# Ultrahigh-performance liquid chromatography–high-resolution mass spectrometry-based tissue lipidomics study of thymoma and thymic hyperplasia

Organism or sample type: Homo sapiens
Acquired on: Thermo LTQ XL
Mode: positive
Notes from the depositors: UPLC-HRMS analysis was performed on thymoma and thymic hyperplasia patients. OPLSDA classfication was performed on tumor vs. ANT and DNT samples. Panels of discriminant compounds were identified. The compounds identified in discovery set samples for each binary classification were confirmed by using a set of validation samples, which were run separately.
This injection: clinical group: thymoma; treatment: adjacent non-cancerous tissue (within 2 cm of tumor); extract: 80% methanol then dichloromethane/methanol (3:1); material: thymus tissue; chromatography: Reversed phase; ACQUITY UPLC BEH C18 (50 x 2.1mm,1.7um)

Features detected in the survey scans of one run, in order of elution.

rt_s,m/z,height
41,675.437,1.5e4
41,200.237,1.0e4
42,301.178,5.0e4
42,307.248,2.1e4
42,385.269,2.1e4
42,653.425,1.8e4
42,460.260,1.8e4
42,460.285,1.6e4
42,646.148,1.4e4
42,156.077,1.3e4
42,631.412,1.2e4
42,242.240,8.8e3
42,414.226,8.4e3
43,341.243,4.0e4
43,147.113,3.1e4
43,278.247,3.1e4
43,285.204,3.1e4
43,294.243,3.0e4
43,741.476,1.3e4
43,717.510,7.9e3
44,450.202,1.6e4
44,294.206,1.1e4
44,528.409,9.5e3
44,569.523,8.6e3
45,664.160,5.9e4
45,619.162,4.5e4
45,236.223,4.5e4
45,620.435,3.7e4
45,314.342,2.3e4
45,219.196,2.1e4
45,336.230,2.1e4
45,397.200,2.0e4
45,664.461,1.7e4
45,232.206,1.4e4
45,493.311,1.3e4
45,627.158,1.2e4
45,303.301,1.0e4
45,328.357,1.0e4
45,638.328,1.0e4
45,315.301,9.6e3
45,384.333,8.2e3
45,258.280,7.7e4
45,318.241,7.3e4
45,317.115,5.7e4
45,301.141,5.3e4
45,320.256,5.0e4
45,214.253,4.4e4
45,334.214,3.7e4
45,465.260,2.6e4
45,440.357,2.4e4
45,484.383,1.9e4
45,509.286,1.8e4
45,286.274,1.5e4
45,386.357,1.1e4
45,564.294,1.1e4
45,294.264,9.5e3
45,635.157,9.3e3
45,389.111,9.1e3
45,265.144,9.1e3
45,830.546,8.6e3
45,270.244,8.2e3
46,678.212,7.2e4
46,405.261,4.1e4
46,205.086,3.1e4
46,421.234,2.7e4
46,324.217,2.6e4
46,396.331,2.6e4
46,449.286,2.3e4
46,706.206,1.6e4
46,361.235,1.2e4
46,272.296,1.2e4
46,259.191,1.2e4
46,398.362,8.8e3
47,172.116,8.1e4
47,428.336,4.7e4
47,321.149,2.9e4
47,232.173,2.9e4
47,472.362,2.4e4
47,125.986,2.4e4
47,198.108,2.2e4
47,332.331,2.0e4
47,377.208,1.3e4
47,383.277,8.9e3
47,468.306,8.7e3
47,799.904,8.0e3
47,372.346,7.9e3
47,392.316,7.1e3
48,384.311,4.8e4
48,354.336,3.6e4
48,494.323,2.3e4
48,284.295,1.7e4
48,370.331,1.5e4
48,281.295,1.4e4
48,530.286,1.2e4
48,313.235,1.1e4
48,329.209,8.1e3
49,544.339,7.9e4
49,291.253,6.6e4
49,418.389,6.6e4
49,318.315,5.9e4
